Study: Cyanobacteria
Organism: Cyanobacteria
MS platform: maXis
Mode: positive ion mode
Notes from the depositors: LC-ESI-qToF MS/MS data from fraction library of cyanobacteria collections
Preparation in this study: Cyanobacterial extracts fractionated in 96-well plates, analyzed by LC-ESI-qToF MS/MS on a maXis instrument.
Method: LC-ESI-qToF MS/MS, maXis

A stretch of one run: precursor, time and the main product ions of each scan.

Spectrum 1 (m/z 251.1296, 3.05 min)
Strong (>10%): 107.0832 109.0301 113.0631 119.0817 123.1161 130.0481 133.1056 135.0778 139.0883 155.1060 159.1250 163.9794 164.1604 167.1422 172.9060 173.0967 174.1435 176.1533 183.0857 185.1283 187.1142 188.1181 190.1711 193.1248 195.0686 196.9495 198.0778 202.0559 203.1441 203.9659 218.0673 218.9970 231.1389 249.1069 249.1444 249.1772

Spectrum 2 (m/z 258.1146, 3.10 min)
Strong (>10%): 103.0541 109.0674 115.0505 121.0597 127.0424 137.0898 142.0805 147.1172 149.0098 149.0486 151.0723 151.1114 156.1115 157.1277 163.0123 172.1191 176.1189 180.9509 182.0556 183.1072 184.0996 188.8012 189.0994 189.1631 192.9809 193.1164 197.0807 197.1275 198.0430 198.1495 200.9272 201.0843 215.2139 219.2091 231.0791 240.1920

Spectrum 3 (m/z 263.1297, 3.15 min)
Strong (>10%): 95.0879 109.0694 119.0849 123.0430 129.0664 129.8461 131.0863 135.0368 135.1009 145.1045 146.9903 162.9690 163.0478 167.0802 171.0786 173.0655 174.1437 177.0868 178.9504 188.0770 191.1094 197.0666 197.1177 201.1274 203.0486 203.1422 215.0969 219.1004 221.0693 226.1886 239.1015 246.1793 247.1332 261.1115 261.1278 261.1774

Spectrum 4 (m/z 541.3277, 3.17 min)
Strong (>10%): 229.1197 240.1276 258.1104 288.0883 301.1501 305.1452 311.1598 327.1431 348.1792 351.2149 360.6939 370.0296 383.2332 433.2857 447.3081 448.3043 477.3158 478.3205 519.4913 522.1985 538.2876 539.2014 539.2561

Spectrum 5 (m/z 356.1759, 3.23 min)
Strong (>10%): 116.0626 133.0661 141.0623 149.0220 151.0748 157.0848 163.1064 163.9973 166.0427 167.0326 169.0750 173.1312 183.0669 195.0963 208.1400 209.1088 212.1417 229.1017 234.0811 239.1449 251.0721 255.1664 257.9016 259.2009 261.1432 267.0668 268.1269 273.3273 279.0463 279.1492 286.1324 292.2076 306.1422 314.1821 317.0400 354.1758

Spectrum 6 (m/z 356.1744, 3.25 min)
Strong (>10%): 95.0880 112.0201 121.0642 147.1136 151.1140 157.0530 159.0522 159.1175 167.0305 167.0830 173.0264 183.0669 189.0901 203.0986 207.1382 222.1006 226.1021 228.1087 231.1761 234.0873 236.1687 247.1424 255.1696 265.1402 273.0740 277.1179 278.2090 279.0894 280.0512 283.1372 288.9167 292.2689 308.9835 313.1714 337.1671 354.1149

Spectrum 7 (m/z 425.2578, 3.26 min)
Strong (>10%): 123.0436 127.0784 147.0750 191.1028 208.1429 213.0384 220.1118 247.1261 248.1364 261.1400 267.1609 275.0938 279.1634 280.1557 280.2277 293.1724 294.1786 307.7742 321.1647 323.1830 331.1783 341.2066 343.1504 347.1662 361.1649 363.2059 370.1983 378.2346 379.2061 380.2166 383.1203 390.2468 405.2574 405.6782 422.2304 423.2356

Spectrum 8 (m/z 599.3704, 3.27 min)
Strong (>10%): 91.0503 174.0884 203.1028 235.1513 243.1350 249.1176 253.1485 259.0280 262.0930 293.2078 311.1704 315.1647 332.2043 364.1801 371.1832 374.1917 383.2290 393.2081 394.2507 395.1364 408.1917 411.1486 418.2292 441.2780 491.3305 492.3343 505.3491 506.3562 507.3649 521.3488 535.3567 536.3636 537.3645 579.2389 592.2918 597.3256

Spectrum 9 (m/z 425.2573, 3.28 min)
Strong (>10%): 109.0655 122.0649 130.0074 156.1091 162.0634 165.1310 167.0651 179.1004 192.1084 198.0208 202.0971 213.1547 240.0692 245.1440 253.0757 263.1012 270.0958 273.1431 279.1539 293.1629 306.1980 323.1852 326.1594 355.2190 356.1598 361.1967 363.1819 377.2008 377.2356 379.2115 380.2105 389.2281 390.2549 397.1567 422.2707 423.1995

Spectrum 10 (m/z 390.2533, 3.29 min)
Strong (>10%): 96.0804 98.0254 105.0723 117.0683 121.1014 123.0807 125.0359 131.0841 158.1073 161.0945 171.1045 185.0434 185.1193 197.0892 205.0932 221.1081 235.1207 254.1343 259.1286 289.1750 291.1949 294.2014 311.1617 312.1622 313.1771 314.1777 320.0631 322.2496 325.1796 340.2081 347.1499 358.2228 372.2349 373.1736 373.2366 388.2212

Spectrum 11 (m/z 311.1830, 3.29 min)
Strong (>10%): 119.0839 145.1003 147.1160 149.0945 235.1648 236.1732 273.1838 275.1960 291.1931 311.1803
Weak (<10%): 107.0829 109.0966 113.0593 114.0686 121.0991 123.0829 126.0998 127.0447 143.0978 145.0640 147.0723 155.0788 157.1029 160.1107 165.0773 165.0977 183.0696 210.1202 247.2081 248.1008 251.1227 274.1869 277.1823 281.0847 293.2054 309.1677

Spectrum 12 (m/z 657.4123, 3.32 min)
Strong (>10%): 123.0820 147.1159 149.0462 161.0716 207.1017 218.1084 219.1060 245.1251 267.0979 267.1565 293.1439 303.1580 325.1392 329.1783 333.2013 347.0771 349.1888 367.2629 379.2056 381.2691 382.6590 392.2454 401.1926 435.1978 469.3078 499.3322 512.1774 512.6505 516.2665 553.2893 563.3900 564.3915 593.3981 594.4050 595.4170 655.3055

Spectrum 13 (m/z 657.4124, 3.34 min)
Strong (>10%): 97.0642 179.0710 201.1361 212.9861 258.1030 263.1231 269.0663 294.1910 311.1830 324.2032 331.1849 333.2015 338.1948 341.1514 341.2396 349.1919 376.1036 387.1261 398.2084 411.1282 431.1949 441.2897 486.2076 491.2037 499.3215 526.2955 539.2967 549.3848 550.3691 563.3886 564.3934 580.4052 593.3986 594.4102 654.3056 655.2223

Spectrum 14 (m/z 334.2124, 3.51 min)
Strong (>10%): 104.0584 107.0829 115.0225 125.0934 127.1071 133.0978 143.0831 145.0659 147.1131 159.0894 173.0992 174.1036 187.1144 188.1477 191.0086 191.1462 192.2236 205.1210 207.1041 211.1107 221.1459 225.0551 226.0775 235.1292 245.1089 246.1320 252.1353 271.1623 275.1510 286.1080 289.1899 291.1903 293.0591 300.1567 316.2918 332.1489

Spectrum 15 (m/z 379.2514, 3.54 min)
Strong (>10%): 121.0991 125.0892 131.0873 145.0250 148.0731 149.0777 154.0739 155.1033 165.0625 167.1163 171.0474 171.1073 176.0999 177.1689 183.0693 184.0860 193.0791 230.8944 247.1170 251.1223 260.1991 261.1461 263.1311 273.1821 276.1915 276.2269 283.2105 288.2285 304.2212 311.1244 317.1318 317.2086 318.2383 330.8484 363.1983 377.2236

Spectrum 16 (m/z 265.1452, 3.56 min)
Strong (>10%): 101.0034 105.0640 108.9240 109.0258 109.1068 117.0659 135.1155 137.1024 145.1021 147.1182 155.0612 155.0860 162.0606 163.1088 165.0540 165.0872 171.0734 173.1231 181.0538 188.0961 190.1050 191.0777 193.0914 195.0919 202.8756 205.1128 205.1441 207.1388 211.0875 215.0298 239.1045 240.1583 242.1270 247.1349 263.1181 263.2086

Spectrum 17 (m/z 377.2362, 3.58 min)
Strong (>10%): 109.0610 138.1039 139.0058 147.0770 147.1132 149.0921 149.1310 159.0970 163.1061 164.9874 173.1151 177.1025 179.1505 186.0597 201.1498 207.1386 213.0873 217.1361 223.0949 223.1246 226.0627 232.1692 238.1359 247.1418 249.1798 289.1935 291.0818 298.0984 301.1784 310.0262 311.1487 319.1331 350.1646 359.2205 375.1655 375.2086

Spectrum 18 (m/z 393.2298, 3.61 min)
Strong (>10%): 50.0447 64.9994 95.9399 129.0671 131.0851 135.0809 137.0536 150.0660 159.1149 180.0097 196.0315 203.0714 207.9819 219.0293 221.0369 225.0765 234.0871 245.1905 249.0789 265.9930 275.1596 277.0414 278.2552 287.1330 292.1733 295.1748 296.0885 306.1721 316.1934 316.3456 335.1963 345.1016 347.1794 369.1762 375.2640 391.2058

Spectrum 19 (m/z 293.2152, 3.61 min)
Strong (>10%): 109.1015 123.1194 160.1335 247.2056 273.2207 275.1995 277.2126 291.1545
Weak (<10%): 95.0834 100.0815 113.0927 117.0682 119.0841 125.0559 127.1141 135.1125 145.0639 145.0973 146.9614 148.1250 149.0968 151.1138 164.0125 167.1112 169.1241 179.1801 187.1448 194.1162 221.1494 223.1306 231.2152 233.1531 240.1831 251.0972 266.2300 276.2033

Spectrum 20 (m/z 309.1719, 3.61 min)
Strong (>10%): 95.0821 109.0718 111.0418 111.0762 119.0826 137.1351 140.9039 141.0433 145.1190 147.1159 149.1033 159.1149 163.1141 179.1382 184.1428 197.1282 229.1076 231.1305 235.1676 239.1047 247.1641 247.1891 249.1770 257.1604 259.1078 264.2398 273.1922 275.2009 276.1708 281.2146 283.2040 289.1819 291.1896 293.2072 295.1270 307.1870

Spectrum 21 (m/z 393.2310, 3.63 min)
Strong (>10%): 107.0893 110.0695 119.0860 126.0550 137.0582 147.1183 149.0608 149.0948 190.0887 191.0679 199.0863 201.0824 205.0759 237.0808 245.0783 256.0891 265.1400 279.2089 285.2004 292.1631 296.1844 304.2296 306.1782 313.1253 313.1705 317.1390 320.1839 321.1229 327.1447 333.2038 336.2283 345.1577 347.1775 348.1939 373.1795 391.2072

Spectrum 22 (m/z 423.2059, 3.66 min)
Strong (>10%): 64.9335 105.0682 117.0701 129.0669 131.0826 135.0290 148.1216 149.1261 165.0870 188.0440 189.1346 198.9652 199.0677 208.1308 227.0571 231.0786 236.0793 248.2412 253.0527 254.1177 267.0638 275.1855 289.1182 295.1674 309.2066 316.8974 317.1490 319.2188 331.2029 336.1656 355.1863 361.2338 377.1263 421.1317 421.2513 421.3148

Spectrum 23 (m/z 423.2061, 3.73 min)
Strong (>10%): 131.0874 137.0559 160.0678 161.0918 162.1317 167.0340 171.1126 174.1066 177.1266 189.1239 201.1445 204.0453 208.0967 220.0792 221.0753 223.1695 254.0483 256.1145 258.8099 269.1053 269.1347 271.1367 280.1142 287.1734 295.1679 313.1288 315.8749 320.1660 327.0979 350.1948 355.1888 356.1945 359.1456 388.2004 420.2169 421.0645

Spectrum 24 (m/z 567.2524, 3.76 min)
Strong (>10%): 119.0818 163.1091 201.1279 213.0764 221.0816 223.0926 235.0110 239.1728 248.1605 249.0738 251.0913 260.0574 272.9821 275.2087 279.1908 281.1416 295.1899 296.1918 299.1862 315.0800 333.2006 335.1895 335.2551 342.1855 367.1909 369.1454 377.2320 395.1708 397.2244 417.2247 440.2182 441.2084 443.2342 490.2607 520.2363 565.2275

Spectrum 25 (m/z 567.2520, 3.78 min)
Strong (>10%): 133.0961 139.1143 179.1448 183.1075 197.0308 207.0907 223.0928 225.1338 227.0491 268.0686 271.1799 275.1602 275.2032 276.1714 279.1974 281.0717 286.9178 295.1884 296.1269 296.1960 297.1107 300.1063 312.1864 329.1392 331.2115 335.2444 342.1194 395.1678 405.7028 423.1242 439.1834 444.6771 456.2769 489.1951 539.6627 565.2323

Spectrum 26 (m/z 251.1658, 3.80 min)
Strong (>10%): 88.0837 98.9420 105.0663 105.9884 109.0628 109.1009 123.1174 126.8856 133.0979 135.1123 137.0957 145.1015 149.0902 153.0827 159.1189 162.1370 165.0902 179.1418 187.0171 199.1793 207.1396 207.1698 208.9075 213.0967 215.1482 217.1925 219.0974 220.1475 233.1444 235.0416 235.1684 235.2042 236.1739 249.1053 249.1438 249.1884

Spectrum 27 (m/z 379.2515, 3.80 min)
Strong (>10%): 183.1424 246.1486 331.1570 343.1497 349.1980 356.2139 377.2276
Weak (<10%): 107.0854 121.0643 124.1474 134.9879 151.0896 169.0985 172.0749 173.1287 177.1057 177.1534 194.1248 209.0888 211.1067 219.1269 225.1307 237.1487 254.0900 269.1384 281.1917 293.2158 295.1705 303.2034 314.1657 324.0925 342.2186 350.1694 360.1616 362.2514 364.3247

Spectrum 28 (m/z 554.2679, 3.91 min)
Strong (>10%): 133.1005 134.0897 140.1018 157.0978 171.1127 202.1201 252.1613 271.1533 279.1914 285.0628 285.1434 289.2314 295.1887 322.6962 358.2788 363.1438 369.1229 371.7162 374.2614 375.7293 380.0898 384.2453 391.2449 414.2050 419.1494 425.6862 437.2495 442.2919 443.3301 444.2903 477.2155 491.2876 492.1261 521.2758 537.2510 552.3161

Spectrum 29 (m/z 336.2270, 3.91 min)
Strong (>10%): 95.0841 103.9958 105.0682 121.1014 129.0921 133.0982 144.9489 149.0560 153.0850 157.1228 161.1298 168.1008 193.1055 209.0627 211.1103 212.1116 216.1464 227.1777 236.1345 236.2114 239.0956 249.2149 253.0755 270.2036 274.1867 278.0264 279.2157 279.2390 283.1774 289.1755 295.1852 296.1298 296.1862 319.2019 319.2335 334.2074

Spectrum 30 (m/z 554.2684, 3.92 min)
Strong (>10%): 135.1267 159.1203 174.0256 189.1710 201.1337 220.0945 230.0792 239.1114 249.0771 279.1497 279.1938 285.1226 287.1539 288.2038 289.1743 303.1863 304.2408 318.1543 324.2361 342.2410 349.2614 353.1706 356.2605 358.2757 359.1239 384.2546 421.3126 442.2941 443.2950 463.4645 469.2239 518.3453 519.1885 522.2087 537.2797 552.1300
